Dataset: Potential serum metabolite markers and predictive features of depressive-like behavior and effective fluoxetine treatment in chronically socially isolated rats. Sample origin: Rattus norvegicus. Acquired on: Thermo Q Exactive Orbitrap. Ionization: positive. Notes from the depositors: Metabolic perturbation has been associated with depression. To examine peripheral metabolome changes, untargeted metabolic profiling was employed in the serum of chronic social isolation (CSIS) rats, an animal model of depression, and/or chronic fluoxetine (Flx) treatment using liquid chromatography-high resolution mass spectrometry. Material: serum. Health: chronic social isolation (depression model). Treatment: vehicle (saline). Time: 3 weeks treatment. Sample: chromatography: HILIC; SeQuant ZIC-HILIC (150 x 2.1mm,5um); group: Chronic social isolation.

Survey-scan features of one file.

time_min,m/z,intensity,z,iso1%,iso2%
17.31,128.0619,2.2e4,-,-,-
17.31,269.2104,2.1e4,-,-,-
17.37,144.9819,6.8e5,-,-,-
17.37,244.1286,4.0e5,1,12,14
17.37,238.1115,6.0e4,-,-,-
17.37,157.0970,4.6e4,-,-,-
17.37,167.0894,4.1e4,-,-,-
17.37,152.0258,3.2e4,-,-,-
17.37,140.0705,3.2e4,-,-,-
17.37,136.0868,3.1e4,-,-,-
17.37,154.0860,2.9e4,-,-,-
17.37,257.3026,2.7e4,-,-,-
17.37,255.0032,2.5e4,-,-,-
17.37,368.4242,2.4e4,-,-,-
17.37,121.0840,2.2e4,-,-,-
17.42,153.1132,2.6e5,-,-,-
17.42,129.1044,2.6e4,-,-,-
17.48,83.0687,7.1e4,-,-,-
17.48,145.0969,7.1e4,-,-,-
17.48,138.1022,2.7e4,-,-,-
17.53,129.1021,5.4e5,1,7,-
17.53,213.0978,7.8e4,-,-,-
17.53,112.0993,4.7e4,-,-,-
17.59,144.9819,7.1e5,-,-,-
17.59,60.0558,3.6e5,-,-,-
17.59,195.1601,9.8e4,-,-,-
17.59,250.1771,5.0e4,-,-,-
17.59,88.0505,4.3e4,-,-,-
17.59,147.0843,2.4e4,-,-,-
17.59,106.0861,2.0e4,-,-,-
17.65,128.0704,7.4e5,-,-,-
17.65,120.0654,3.0e5,-,-,-
17.65,110.0599,1.0e5,-,-,-
17.65,260.1710,8.6e4,-,-,-
17.65,239.0966,3.2e4,-,-,-
17.65,232.1176,2.5e4,-,-,-
17.65,168.0766,2.4e4,-,-,-
17.65,101.0726,2.3e4,-,-,-
17.65,130.1225,2.2e4,-,-,-
17.65,202.1071,2.1e4,-,-,-
17.70,163.1075,2.8e5,-,-,-
17.76,170.1649,2.2e5,-,-,-
17.81,132.1018,1.4e6,-,-,-
17.81,114.0661,6.6e5,-,-,-
17.81,163.1327,2.0e4,-,-,-
17.81,152.0996,2.0e4,-,-,-
17.87,144.9820,8.1e5,-,-,-
17.87,123.0551,6.5e5,-,-,-
17.87,151.6254,5.8e5,2,15,-
17.87,199.1801,6.0e4,-,-,-
17.87,246.1557,4.7e4,-,-,-
17.87,138.0547,4.6e4,-,-,-
17.87,215.1250,3.7e4,-,-,-
17.87,520.3101,2.9e4,-,-,-
17.87,380.2548,2.4e4,-,-,-
17.87,165.1119,2.2e4,-,-,-
17.98,189.1344,2.4e5,-,-,-
17.98,295.1494,1.2e5,-,-,-
17.98,155.0812,2.6e4,-,-,-
17.98,317.1312,2.1e4,-,-,-
18.03,88.0756,1.2e6,1,5,-
18.03,146.1650,1.1e6,-,-,-
18.03,84.0806,1.0e6,-,-,-
18.03,64.0159,9.4e5,-,-,-
18.03,105.0422,9.0e5,-,-,-
18.03,90.0912,7.4e5,-,-,-
18.03,74.0600,6.4e5,-,-,-
18.03,141.1133,3.1e5,-,-,-
18.03,132.0030,4.4e4,-,-,-
18.03,168.0652,3.4e4,-,-,-
18.03,174.0815,2.7e4,-,-,-
18.03,238.0816,2.2e4,-,-,-
18.09,331.1469,4.8e5,1,14,-
18.09,353.1287,1.5e5,-,-,-
18.09,276.1660,9.8e4,-,-,-
18.09,189.0731,5.5e4,-,-,-
18.09,180.1017,2.3e4,-,-,-
18.09,136.0480,2.2e4,-,-,-
18.09,127.1229,2.2e4,-,-,-
18.09,174.1122,2.1e4,-,-,-
18.14,291.1545,3.2e5,-,-,-
18.14,232.1401,2.2e5,-,-,-
18.14,273.1440,5.8e4,-,-,-
18.14,762.4340,3.1e4,-,-,-
18.20,139.0977,8.5e5,1,7,-
18.20,122.0712,7.6e4,-,-,-
18.25,213.9825,2.2e4,-,-,-
18.31,114.0661,5.6e5,-,-,-
18.31,83.0684,6.7e4,-,-,-
18.31,84.0616,2.7e4,-,-,-
18.48,206.1517,1.7e6,2,21,-
18.48,144.9820,6.5e5,-,-,-
18.53,161.1282,9.2e4,-,-,-
18.59,83.0686,5.1e4,-,-,-
18.64,74.0600,5.4e5,-,-,-
18.64,112.1119,1.1e5,-,-,-
18.64,100.0789,2.9e4,-,-,-
18.64,204.1228,2.6e4,-,-,-
18.64,216.1226,2.0e4,-,-,-
18.70,95.0603,1.6e6,-,-,-
18.70,144.9819,7.0e5,-,-,-
18.70,130.1589,6.7e5,-,-,-
18.70,156.1493,3.6e5,-,-,-
18.70,102.0548,2.7e5,-,-,-
18.70,130.1337,2.2e5,-,-,-
18.70,125.1072,1.2e5,-,-,-
18.70,135.0026,1.2e5,-,-,-
18.70,240.1055,8.9e4,-,-,-
18.70,152.0704,6.3e4,-,-,-
18.70,113.1071,6.2e4,-,-,-
18.70,107.9667,5.4e4,-,-,-
18.70,172.1442,5.2e4,-,-,-
18.70,236.0832,4.4e4,-,-,-
18.70,222.0855,3.9e4,-,-,-
18.70,100.0722,2.9e4,-,-,-
18.70,177.0463,2.2e4,-,-,-
18.70,238.1151,2.2e4,-,-,-
18.70,362.1799,2.0e4,-,-,-
18.75,238.1090,4.2e4,-,-,-
18.75,187.1262,2.2e4,-,-,-
18.86,126.1024,6.6e5,1,7,-
18.86,109.0759,1.9e5,-,-,-
18.86,202.1911,2.1e4,-,-,-
18.92,117.1385,1.3e6,1,5,-
18.92,64.0159,8.7e5,-,-,-
18.92,72.0808,6.6e5,1,5,-
18.92,60.0558,3.3e5,-,-,-
18.92,270.9770,3.0e4,-,-,-
18.92,75.0553,2.7e4,-,-,-
18.92,132.9870,2.1e4,-,-,-
19.03,129.1384,2.8e5,1,10,-
19.03,226.9511,1.4e5,-,-,-
19.03,252.1257,5.7e4,-,-,-
19.03,83.0805,4.6e4,-,-,-
19.03,123.0805,4.3e4,-,-,-
19.03,143.1541,4.1e4,-,-,-
19.03,123.0913,3.4e4,-,-,-
19.03,178.0860,3.1e4,-,-,-
19.03,137.0707,3.0e4,-,-,-
19.03,122.0599,2.8e4,-,-,-
19.03,164.9203,2.7e4,-,-,-
19.03,126.1276,2.6e4,-,-,-
19.03,134.0632,2.6e4,-,-,-
19.03,362.9253,2.5e4,-,-,-
19.03,136.0480,2.5e4,-,-,-
19.09,146.1650,1.5e6,1,8,-
19.09,130.1589,6.8e5,-,-,-
19.09,114.0660,6.0e5,-,-,-
19.09,130.0861,4.0e5,-,-,-
19.09,70.0652,1.9e5,-,-,-
19.09,137.1009,8.4e4,-,-,-
19.09,317.2176,5.2e4,-,-,-
19.09,156.1381,3.6e4,-,-,-
19.09,413.2652,3.5e4,-,-,-
19.09,242.1023,2.2e4,-,-,-
19.09,89.0595,2.0e4,-,-,-
19.14,132.1017,1.2e6,-,-,-
19.14,874.6974,2.9e5,-,-,-
19.14,874.4467,2.6e5,2,91,-
19.14,874.1962,1.6e5,1,73,-
19.14,225.0866,1.6e5,-,-,-
19.14,168.1228,1.5e5,-,-,-
19.14,136.0755,5.5e4,-,-,-
19.14,81.0472,3.1e4,-,-,-
19.14,880.1906,3.1e4,-,-,-
19.14,216.9224,3.0e4,-,-,-
19.14,238.0824,2.4e4,-,-,-
19.14,150.0912,2.4e4,-,-,-
19.14,165.0465,2.1e4,-,-,-
19.20,90.0549,9.9e5,-,-,-
19.20,188.1754,5.9e5,1,9,-
19.20,171.1489,4.3e5,-,-,-
19.20,90.9765,2.5e5,-,-,-
19.20,61.0286,2.2e5,-,-,-
19.20,69.0447,1.2e5,-,-,-
19.20,158.9638,1.2e5,-,-,-
19.20,75.0633,2.8e4,-,-,-
19.20,210.0572,2.3e4,-,-,-
19.20,294.9382,2.2e4,-,-,-
19.20,77.0912,2.2e4,-,-,-
19.25,60.0446,2.3e5,-,-,-
19.25,393.2967,7.9e4,1,29,-
19.25,83.0518,7.3e4,-,-,-
19.25,238.0864,5.3e4,-,-,-
19.25,222.0676,5.0e4,-,-,-
19.25,238.0889,4.8e4,-,-,-
19.25,880.4416,3.6e4,-,-,-
19.25,242.9249,2.4e4,-,-,-
19.25,174.1598,2.2e4,-,-,-
19.31,148.0966,3.5e4,-,-,-
19.31,147.0761,2.1e4,-,-,-
19.47,252.1258,2.0e4,-,-,-
19.58,218.1859,2.1e4,-,-,-
19.64,130.1589,6.6e5,-,-,-
19.64,141.1132,2.6e5,-,-,-
19.64,112.0821,2.0e5,-,-,-
19.64,126.0911,3.8e4,-,-,-
19.64,161.1282,3.0e4,-,-,-
19.64,184.1442,2.1e4,-,-,-
19.64,96.0569,2.0e4,-,-,-
